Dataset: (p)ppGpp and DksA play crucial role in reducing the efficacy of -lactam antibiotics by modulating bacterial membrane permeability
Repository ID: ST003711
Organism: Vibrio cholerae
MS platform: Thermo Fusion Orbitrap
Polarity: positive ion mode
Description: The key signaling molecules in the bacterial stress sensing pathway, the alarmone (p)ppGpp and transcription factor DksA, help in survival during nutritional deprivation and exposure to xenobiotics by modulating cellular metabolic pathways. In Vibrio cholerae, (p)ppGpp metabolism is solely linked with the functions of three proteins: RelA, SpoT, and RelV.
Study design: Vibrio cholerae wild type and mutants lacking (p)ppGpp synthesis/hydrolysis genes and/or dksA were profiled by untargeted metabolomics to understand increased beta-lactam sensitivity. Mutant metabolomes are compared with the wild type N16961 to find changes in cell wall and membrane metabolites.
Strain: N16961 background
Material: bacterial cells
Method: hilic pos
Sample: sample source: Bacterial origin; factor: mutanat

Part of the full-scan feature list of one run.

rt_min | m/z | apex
20.03 | 408.723 | 4.8e3
20.06 | 398.673 | 9.4e3
20.06 | 382.699 | 9.0e3
20.06 | 600.520 | 8.8e3
20.06 | 173.128 | 7.7e3
20.09 | 202.180 | 2.5e4
20.09 | 302.751 | 1.3e4
20.09 | 390.660 | 6.4e3
20.09 | 564.928 | 5.6e3
20.09 | 612.182 | 5.6e3
20.09 | 152.888 | 5.4e3
20.12 | 160.901 | 4.4e4
20.12 | 242.795 | 1.9e4
20.12 | 228.818 | 8.7e3
20.12 | 460.626 | 6.1e3
20.12 | 484.653 | 5.8e3
20.12 | 269.814 | 5.2e3
20.15 | 300.753 | 1.4e4
20.15 | 250.808 | 1.2e4
20.15 | 649.481 | 5.0e3
20.15 | 366.731 | 4.9e3
20.15 | 585.934 | 4.8e3
20.18 | 94.930 | 3.8e4
20.18 | 684.203 | 2.3e4
20.18 | 324.740 | 1.2e4
20.18 | 628.551 | 1.2e4
20.18 | 144.138 | 1.1e4
20.18 | 456.632 | 5.3e3
20.18 | 90.055 | 4.8e3
20.21 | 221.111 | 2.1e4
20.21 | 759.222 | 2.0e4
20.21 | 412.321 | 4.8e3
20.24 | 171.149 | 4.4e4
20.24 | 382.222 | 3.1e4
20.24 | 163.123 | 1.3e4
20.24 | 304.748 | 6.2e3
20.24 | 286.777 | 5.5e3
20.24 | 268.831 | 4.6e3
20.27 | 326.738 | 1.1e4
20.27 | 244.264 | 7.3e3
20.27 | 450.616 | 6.3e3
20.27 | 698.255 | 5.4e3
20.30 | 304.300 | 1.2e4
20.30 | 584.933 | 9.3e3
20.30 | 308.772 | 5.7e3
20.33 | 758.222 | 2.4e4
20.33 | 833.241 | 8.7e3
20.33 | 532.562 | 7.8e3
20.33 | 410.720 | 6.5e3
20.33 | 219.174 | 5.5e3
20.36 | 677.512 | 6.8e3
20.36 | 354.226 | 5.4e3
20.36 | 906.259 | 4.6e3
20.39 | 378.681 | 7.1e3
20.39 | 292.798 | 6.8e3
20.39 | 364.733 | 6.1e3
20.42 | 258.279 | 2.4e4
20.42 | 656.583 | 1.1e4
20.42 | 426.694 | 7.1e3
20.42 | 684.614 | 7.1e3
20.42 | 366.725 | 5.7e3
20.42 | 434.747 | 4.6e3
20.44 | 226.821 | 1.5e4
20.44 | 832.241 | 9.5e3
20.44 | 458.629 | 7.8e3
20.44 | 424.697 | 6.7e3
20.47 | 244.792 | 1.4e4
20.47 | 548.535 | 5.2e3
20.47 | 186.222 | 5.1e3
20.50 | 168.862 | 9.1e3
20.50 | 386.694 | 6.7e3
20.50 | 566.923 | 5.7e3
20.53 | 318.725 | 1.5e4
20.53 | 384.696 | 1.4e4
20.53 | 268.238 | 1.3e4
20.53 | 400.671 | 1.1e4
20.53 | 562.627 | 6.1e3
20.53 | 112.076 | 5.5e3
20.56 | 249.196 | 7.3e3
20.56 | 474.603 | 6.9e3
20.56 | 360.709 | 5.7e3
20.56 | 197.873 | 5.5e3
20.56 | 127.123 | 5.3e3
20.56 | 269.211 | 5.3e3
20.59 | 334.112 | 1.7e4
20.59 | 78.956 | 8.2e3
20.59 | 96.928 | 7.3e3
20.59 | 343.746 | 5.1e3
20.59 | 199.001 | 5.1e3
20.59 | 408.723 | 5.1e3
20.59 | 112.051 | 4.8e3
20.62 | 254.223 | 2.5e4
20.62 | 247.181 | 1.4e4
20.62 | 316.727 | 1.3e4
20.62 | 227.212 | 8.4e3
20.62 | 402.668 | 7.0e3
20.65 | 306.272 | 5.0e3
20.65 | 246.790 | 4.7e3
20.71 | 213.196 | 1.3e4
20.71 | 276.253 | 5.4e3
20.71 | 200.184 | 5.1e3
20.71 | 330.949 | 4.6e3
20.74 | 240.207 | 2.3e4
20.74 | 481.624 | 5.9e3
20.74 | 215.223 | 5.6e3
20.74 | 157.170 | 4.7e3
20.74 | 141.913 | 4.7e3
20.77 | 131.162 | 5.6e3
20.77 | 534.559 | 5.2e3
20.77 | 209.201 | 5.1e3
20.80 | 392.658 | 7.3e3
20.83 | 227.195 | 5.0e3
20.83 | 286.776 | 4.9e3
20.86 | 203.081 | 6.3e3
20.89 | 130.159 | 5.8e4
20.89 | 320.722 | 8.1e3
20.89 | 194.154 | 4.8e3
20.92 | 226.191 | 3.9e4
20.92 | 712.645 | 5.1e3
20.95 | 182.190 | 1.1e4
20.95 | 114.066 | 4.7e3
20.98 | 185.165 | 1.5e4
20.98 | 661.437 | 6.7e3
20.98 | 221.138 | 4.8e3
21.01 | 631.487 | 4.9e3
21.04 | 212.176 | 1.8e4
21.04 | 374.686 | 7.4e3
21.09 | 206.154 | 6.9e3
21.09 | 203.081 | 6.6e3
21.09 | 712.346 | 4.9e3
21.12 | 153.127 | 4.9e3
21.12 | 464.661 | 4.7e3
21.18 | 155.154 | 7.0e3
21.18 | 690.380 | 6.4e3
21.18 | 306.272 | 4.8e3
21.18 | 386.694 | 4.7e3
21.21 | 557.554 | 4.9e3
21.24 | 512.416 | 5.0e3
21.24 | 361.982 | 4.8e3
21.27 | 719.396 | 6.3e3
21.30 | 314.799 | 6.9e3
21.30 | 532.533 | 4.7e3
21.30 | 752.333 | 4.7e3
21.33 | 203.085 | 8.1e3
21.33 | 606.465 | 5.7e3
21.33 | 703.422 | 5.4e3
21.33 | 627.493 | 5.3e3
21.33 | 215.223 | 4.9e3
21.36 | 192.138 | 1.5e4
21.36 | 538.163 | 5.2e3
21.36 | 240.866 | 4.6e3
21.39 | 663.436 | 6.3e3
21.39 | 567.536 | 5.8e3
21.39 | 659.440 | 5.6e3
21.39 | 468.390 | 4.9e3
21.42 | 226.159 | 5.2e3
21.45 | 178.123 | 3.0e4
21.45 | 735.370 | 4.8e3
21.48 | 922.361 | 5.9e3
21.48 | 243.288 | 4.7e3
21.48 | 99.117 | 4.7e3
21.51 | 614.450 | 4.8e3
21.57 | 766.310 | 5.7e3
21.57 | 512.564 | 5.7e3
21.57 | 889.452 | 5.0e3
21.60 | 400.641 | 5.4e3
21.63 | 351.330 | 6.9e3
21.63 | 263.249 | 6.3e3
21.66 | 721.394 | 6.1e3
21.66 | 524.544 | 5.8e3
21.66 | 116.071 | 5.0e3
21.69 | 143.118 | 5.0e4
21.69 | 425.663 | 5.7e3
21.69 | 915.337 | 4.6e3
21.71 | 123.092 | 5.1e3
21.71 | 226.180 | 5.1e3
21.80 | 390.660 | 4.7e3
21.86 | 184.144 | 3.7e4
21.86 | 178.134 | 9.4e3
21.86 | 390.729 | 5.0e3
21.86 | 871.481 | 4.8e3
21.89 | 474.268 | 6.4e3
21.89 | 306.272 | 5.4e3
21.89 | 870.520 | 5.0e3
21.92 | 101.107 | 6.9e3
21.92 | 263.249 | 5.5e3
21.92 | 912.379 | 5.3e3
21.92 | 374.686 | 4.7e3
21.95 | 848.554 | 5.7e3
21.95 | 930.275 | 5.7e3
21.95 | 703.422 | 4.9e3
21.98 | 780.810 | 5.3e3
22.01 | 770.304 | 4.8e3
22.04 | 141.913 | 5.6e3
22.04 | 438.631 | 4.7e3
22.07 | 329.765 | 6.3e3
22.07 | 137.944 | 5.1e3
22.10 | 172.636 | 5.7e3
22.13 | 674.406 | 5.3e3
22.13 | 99.117 | 5.2e3
